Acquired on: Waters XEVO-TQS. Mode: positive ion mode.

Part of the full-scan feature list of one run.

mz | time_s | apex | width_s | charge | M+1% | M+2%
174.755 | 366 | 1.1e8 | 8 | - | - | -
174.818 | 366 | 1.0e8 | 8 | 2 | 33 | -
174.692 | 366 | 1.0e8 | 10 | - | - | -
175.133 | 366 | 9.8e7 | 10 | - | - | -
174.629 | 366 | 9.2e7 | 8 | - | - | -
174.566 | 366 | 8.7e7 | 10 | - | - | -
174.503 | 366 | 8.3e7 | 10 | - | - | -
175.196 | 366 | 8.2e7 | 10 | - | - | -
174.440 | 366 | 8.1e7 | 8 | - | - | -
174.377 | 366 | 5.5e7 | 8 | - | - | -
175.259 | 366 | 5.3e7 | 8 | 2 | 16 | -
260.760 | 368 | 6.7e7 | 10 | 2 | 54 | -
261.075 | 368 | 6.7e7 | 22 | - | - | -
260.697 | 368 | 6.5e7 | 22 | - | - | -
260.949 | 368 | 6.5e7 | 22 | - | - | -
260.823 | 368 | 6.3e7 | 22 | 2 | 34 | -
261.012 | 368 | 6.2e7 | 22 | 2 | 17 | -
260.886 | 368 | 6.1e7 | 22 | 2 | 25 | -
261.138 | 368 | 6.0e7 | 10 | - | - | -
260.571 | 368 | 6.0e7 | 10 | - | - | -
260.634 | 368 | 5.9e7 | 22 | - | - | -
260.508 | 368 | 5.2e7 | 22 | - | - | -
260.445 | 368 | 5.2e7 | 10 | - | - | -
261.201 | 368 | 5.0e7 | 10 | 2 | 20 | -
202.919 | 380 | 7.1e7 | 10 | 2 | 18 | -
203.045 | 380 | 7.0e7 | 10 | - | - | -
202.982 | 380 | 6.9e7 | 12 | - | - | -
202.793 | 380 | 6.6e7 | 12 | - | - | -
202.856 | 380 | 6.6e7 | 12 | 2 | 31 | -
203.108 | 380 | 6.5e7 | 12 | - | - | -
202.667 | 380 | 6.3e7 | 12 | - | - | -
203.171 | 380 | 6.0e7 | 10 | - | - | -
202.730 | 380 | 5.7e7 | 12 | - | - | -
202.541 | 380 | 5.5e7 | 12 | - | - | -
202.604 | 380 | 5.4e7 | 12 | - | - | -
203.234 | 380 | 5.0e7 | 10 | 2 | 17 | -
142.432 | 384 | 1.3e8 | 16 | - | - | -
142.558 | 384 | 1.3e8 | 16 | - | - | -
142.495 | 384 | 1.3e8 | 16 | - | - | -
143.314 | 384 | 1.3e8 | 12 | - | - | -
